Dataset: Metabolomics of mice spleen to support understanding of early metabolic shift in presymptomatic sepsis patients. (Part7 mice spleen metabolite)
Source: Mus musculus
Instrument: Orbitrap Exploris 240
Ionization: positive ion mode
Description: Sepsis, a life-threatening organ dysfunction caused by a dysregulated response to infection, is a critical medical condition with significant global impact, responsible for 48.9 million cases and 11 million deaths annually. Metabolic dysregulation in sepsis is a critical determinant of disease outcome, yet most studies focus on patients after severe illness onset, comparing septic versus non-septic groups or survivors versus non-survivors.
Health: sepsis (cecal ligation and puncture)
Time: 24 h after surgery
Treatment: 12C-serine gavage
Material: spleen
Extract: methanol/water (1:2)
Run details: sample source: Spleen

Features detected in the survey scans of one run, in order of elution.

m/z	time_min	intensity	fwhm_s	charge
479.260	5.90	3.1e5	3	-
269.160	5.90	3.0e5	3	-
687.394	5.90	2.9e5	3	-
792.249	5.91	1.5e6	3	-
792.048	5.91	1.4e6	3	-
660.208	5.91	1.2e6	3	3
792.449	5.91	1.2e6	3	-
320.124	5.91	9.5e5	3	-
253.128	5.91	8.3e5	3	-
436.237	5.91	7.9e5	5	2
594.026	5.91	7.7e5	3	3
792.650	5.91	7.7e5	3	-
791.848	5.91	6.2e5	4	1
660.041	5.91	5.9e5	3	3
734.743	5.91	5.6e5	3	3
318.202	5.91	5.4e5	3	-
550.116	5.91	5.2e5	3	-
550.318	5.91	4.5e5	3	-
730.720	5.91	3.3e5	3	-
549.916	5.91	2.8e5	3	-
340.184	5.91	2.6e5	3	-
276.181	5.92	1.5e6	3	1
304.187	5.92	6.9e5	3	1
662.713	5.92	4.9e5	4	-
794.852	5.92	4.2e5	3	-
662.545	5.92	4.0e5	3	3
795.252	5.92	4.0e5	3	-
326.169	5.92	4.0e5	4	-
330.179	5.92	4.0e5	3	-
795.052	5.92	3.9e5	4	-
474.267	5.92	2.9e5	4	2
258.170	5.92	2.7e5	3	-
393.266	5.92	2.5e5	3	-
439.224	5.94	1.2e6	3	2
345.145	5.94	8.8e5	3	1
304.150	5.94	7.1e5	3	-
466.274	5.94	5.7e5	3	-
159.102	5.94	3.3e5	3	-
327.202	5.94	3.0e5	3	-
313.122	5.95	1.4e6	4	1
253.152	5.95	1.3e6	3	-
261.090	5.95	9.2e5	3	-
365.182	5.95	7.5e5	4	2
380.229	5.95	4.3e5	3	-
442.747	5.96	1.4e6	3	2
310.174	5.96	1.3e6	3	-
199.144	5.96	1.3e6	3	-
580.692	5.96	4.8e5	3	-
250.093	5.96	3.4e5	3	-
623.037	5.96	3.1e5	3	3
526.361	5.96	2.9e5	3	-
529.970	5.96	2.8e5	3	-
344.228	5.96	2.4e5	3	-
462.288	5.97	1.8e6	3	2
361.198	5.97	1.7e6	3	1
325.139	5.97	8.5e5	3	-
463.530	5.97	5.1e5	3	2
330.202	5.97	4.5e5	5	-
369.213	5.97	3.6e5	3	-
469.295	5.97	3.5e5	3	-
246.145	5.97	3.5e5	2	-
435.270	5.97	3.0e5	3	-
357.213	5.97	2.9e5	4	-
465.780	5.97	2.9e5	5	2
556.643	5.97	2.7e5	3	-
503.793	5.98	2.4e6	3	-
503.543	5.98	2.0e6	3	2
617.705	5.98	1.9e6	3	3
283.126	5.98	1.2e6	3	-
355.905	5.98	1.2e6	3	3
678.381	5.98	8.7e5	3	3
689.027	5.98	8.4e5	3	3
504.294	5.98	7.3e5	3	-
74.599	5.98	6.6e5	3	-
197.128	5.98	4.3e5	3	-
463.780	5.98	4.1e5	3	2
483.257	5.98	3.3e5	3	1
643.361	5.99	2.4e6	3	2
225.121	5.99	2.1e6	3	-
429.242	5.99	1.7e6	3	3
255.132	5.99	9.2e5	3	-
332.218	5.99	7.4e5	3	1
215.139	5.99	5.9e5	3	-
120.065	5.99	4.1e5	3	-
415.219	5.99	3.6e5	3	-
491.260	5.99	3.3e5	3	-
626.308	5.99	2.7e5	4	2
405.680	5.99	2.7e5	3	-
362.164	6.00	1.2e6	3	2
507.269	6.00	1.1e6	3	2
256.175	6.00	1.0e6	3	-
133.086	6.00	6.8e5	3	-
269.096	6.00	6.3e5	3	-
645.393	6.00	5.5e5	3	-
613.535	6.00	4.0e5	5	-
407.265	6.00	3.9e5	3	-
458.746	6.00	3.8e5	3	-
469.265	6.00	3.6e5	2	-
613.702	6.00	3.2e5	3	-
723.322	6.00	2.8e5	3	-
219.134	6.01	2.2e6	3	-
269.111	6.01	1.1e6	3	-
229.118	6.01	9.9e5	3	-
274.212	6.01	9.2e5	3	-
371.265	6.01	8.1e5	3	-
201.123	6.01	7.1e5	3	-
304.187	6.01	6.8e5	3	-
289.116	6.01	6.4e5	3	-
646.716	6.01	4.9e5	3	3
365.218	6.01	4.4e5	3	-
712.399	6.01	3.7e5	2	-
359.229	6.01	3.5e5	4	-
595.350	6.01	3.1e5	3	-
282.143	6.01	2.9e5	3	-
347.054	6.01	2.8e5	3	-
326.169	6.01	2.6e5	3	-
439.224	6.02	2.1e6	3	2
694.734	6.02	1.6e6	3	3
302.207	6.02	1.1e6	4	1
334.140	6.02	9.2e5	3	-
708.404	6.02	7.9e5	3	1
293.117	6.02	5.5e5	3	-
521.553	6.02	4.5e5	2	-
521.303	6.02	3.9e5	3	-
456.294	6.02	3.0e5	4	-
213.160	6.02	2.9e5	9	-
324.190	6.02	2.8e5	4	-
712.649	6.02	2.5e5	3	-
296.158	6.03	1.1e6	3	-
744.087	6.03	6.8e5	3	3
345.213	6.03	4.8e5	5	-
221.096	6.03	4.7e5	3	-
452.285	6.03	3.7e5	3	-
420.234	6.03	3.1e5	3	-
581.869	6.03	2.8e5	3	-
187.108	6.03	2.8e5	7	-
373.244	6.03	2.6e5	3	-
292.133	6.05	1.9e6	3	-
257.093	6.05	1.8e6	3	-
104.053	6.05	1.1e6	3	-
650.368	6.05	8.6e5	3	2
433.914	6.05	7.4e5	3	3
654.357	6.05	5.1e5	2	1
310.140	6.05	4.6e5	3	-
437.276	6.05	3.8e5	2	-
313.186	6.05	3.7e5	5	-
299.179	6.05	3.5e5	3	-
502.323	6.05	3.4e5	3	-
488.320	6.05	3.0e5	3	-
377.714	6.05	2.9e5	3	-
341.206	6.06	1.5e6	3	2
218.085	6.06	7.1e5	3	-
282.120	6.06	6.4e5	3	-
410.227	6.06	6.1e5	3	-
596.774	6.06	4.8e5	3	-
456.766	6.06	4.6e5	3	2
643.340	6.06	4.5e5	3	1
189.106	6.06	3.9e5	3	-
681.405	6.06	3.9e5	3	-
641.361	6.06	3.4e5	3	-
652.366	6.06	3.3e5	3	3
499.785	6.06	3.2e5	3	2
416.231	6.06	2.9e5	3	-
350.171	6.07	1.6e6	4	1
275.100	6.07	1.6e6	3	-
516.778	6.07	1.3e6	3	2
260.160	6.07	1.2e6	3	-
633.359	6.07	1.0e6	3	3
292.171	6.07	9.4e5	3	2
116.071	6.07	8.8e5	15	-
166.086	6.07	6.6e5	3	-
491.261	6.07	6.3e5	2	-
686.360	6.07	5.9e5	4	2
583.336	6.07	5.4e5	3	-
683.393	6.07	4.9e5	2	-
606.877	6.07	4.9e5	3	-
242.150	6.07	4.7e5	3	-
346.197	6.07	4.3e5	3	-
490.743	6.07	4.0e5	3	-
416.287	6.07	3.9e5	3	-
189.123	6.07	3.4e5	3	-
694.376	6.07	3.3e5	3	-
302.219	6.08	2.1e6	3	-
543.387	6.08	1.9e6	3	1
302.111	6.08	1.8e6	3	-
700.069	6.08	1.0e6	5	3
263.103	6.08	7.9e5	3	-
675.726	6.08	7.7e5	3	3
638.031	6.08	7.2e5	3	3
413.240	6.08	5.7e5	3	-
407.265	6.08	4.3e5	3	-
344.182	6.08	3.6e5	3	-
580.682	6.08	3.2e5	3	3
657.038	6.08	2.7e5	3	3
434.778	6.08	2.7e5	3	-
743.372	6.09	1.2e6	3	1
300.199	6.09	1.0e6	3	2
347.208	6.09	8.3e5	3	-
371.229	6.09	6.9e5	4	1
251.137	6.09	5.3e5	12	-
